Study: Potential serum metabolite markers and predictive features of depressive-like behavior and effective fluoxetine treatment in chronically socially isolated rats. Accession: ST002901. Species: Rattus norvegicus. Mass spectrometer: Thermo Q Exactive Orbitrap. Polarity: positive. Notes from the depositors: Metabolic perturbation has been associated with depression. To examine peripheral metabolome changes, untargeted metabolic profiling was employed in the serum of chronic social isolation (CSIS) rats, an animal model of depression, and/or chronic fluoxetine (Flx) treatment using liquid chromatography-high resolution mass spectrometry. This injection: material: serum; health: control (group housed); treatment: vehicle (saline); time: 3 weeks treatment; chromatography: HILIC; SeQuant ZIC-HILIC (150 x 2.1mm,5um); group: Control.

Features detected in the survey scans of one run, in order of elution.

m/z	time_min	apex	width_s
154.1296	16.90	1.4e5	13
369.2485	16.90	1.2e5	20
106.0649	16.90	1.0e5	13
522.3533	16.90	8.9e4	20
315.1868	16.90	8.8e4	13
242.0579	16.90	8.5e4	16
113.0595	16.90	8.3e4	16
79.0415	16.90	7.9e4	118
527.2498	16.90	7.4e4	16
133.0965	16.90	7.2e4	20
215.0871	16.90	6.9e4	13
537.2053	16.90	6.7e4	13
331.1639	16.90	6.6e4	16
477.2689	16.90	6.2e4	13
222.0854	16.90	6.1e4	142
759.5683	16.90	5.3e4	23
199.0902	16.90	4.9e4	20
82.0650	16.90	4.3e4	59
787.6008	16.90	4.0e4	20
257.3024	16.90	3.4e4	36
86.0234	16.90	2.7e4	180
61.0398	16.96	9.8e5	26
524.3698	16.96	1.9e5	30
150.0579	16.96	1.1e5	49
137.1009	16.96	8.7e4	76
337.1809	16.96	6.6e4	16
212.0944	16.96	4.4e4	16
182.0089	16.96	3.7e4	66
127.0863	16.96	3.6e4	79
216.1226	16.96	3.5e4	79
142.1166	16.96	3.1e4	82
105.0739	16.96	3.1e4	43
221.0919	16.96	2.2e4	30
114.0660	17.01	1.0e6	195
309.1647	17.01	5.7e5	23
369.1183	17.01	8.8e4	16
173.1282	17.01	5.0e4	49
291.1542	17.01	3.8e4	20
518.3197	17.01	3.3e4	46
811.5999	17.01	2.6e4	30
90.0548	17.06	1.4e6	49
74.0599	17.06	7.3e5	13
205.1543	17.06	6.4e5	16
76.0392	17.06	3.4e5	177
229.1542	17.06	9.9e4	13
268.1624	17.06	9.9e4	13
351.2116	17.06	5.9e4	13
117.1020	17.06	5.6e4	17
280.0914	17.06	4.3e4	13
546.3514	17.06	3.2e4	17
156.1016	17.06	3.2e4	152
242.2836	17.06	2.7e4	89
99.0915	17.06	2.0e4	139
88.0755	17.12	9.7e5	40
128.0704	17.12	9.3e5	43
144.9819	17.12	6.2e5	36
146.0809	17.12	4.3e5	158
123.5940	17.12	3.4e5	16
263.1107	17.12	2.0e5	13
247.1776	17.12	6.0e4	13
187.1439	17.12	5.6e4	17
138.0542	17.12	3.5e4	20
144.0806	17.12	3.1e4	204
100.0788	17.12	2.2e4	53
204.1339	17.18	6.2e5	13
130.1588	17.18	5.7e5	66
226.1157	17.18	3.4e5	13
121.0682	17.18	2.8e5	17
188.1152	17.18	1.3e5	13
260.1961	17.18	1.2e5	13
279.2020	17.18	7.8e4	16
279.1542	17.18	7.5e4	36
141.1019	17.18	6.3e4	20
123.0913	17.18	5.5e4	83
178.0706	17.18	4.9e4	59
215.1250	17.18	3.7e4	59
156.0717	17.18	2.9e4	59
345.1475	17.18	2.8e4	23
200.2369	17.18	2.5e4	132
180.1017	17.18	2.4e4	20
223.1061	17.18	2.3e4	63
118.1224	17.18	2.2e4	135
170.1172	17.18	2.2e4	491
171.0761	17.18	1.9e4	93
94.0619	17.23	2.7e4	142
167.0893	17.23	2.6e4	152
83.0469	17.23	2.1e4	20
132.1017	17.29	1.4e6	66
164.0736	17.29	9.1e5	13
265.1863	17.29	8.1e5	13
190.1566	17.29	5.2e5	13
144.1380	17.29	5.2e5	13
155.0787	17.29	4.4e5	13
233.0214	17.29	1.7e5	13
117.0675	17.29	1.3e5	10
319.1054	17.29	1.3e5	13
97.0759	17.29	1.2e5	43
155.1176	17.29	9.5e4	830
309.1504	17.29	9.2e4	13
287.1681	17.29	7.4e4	13
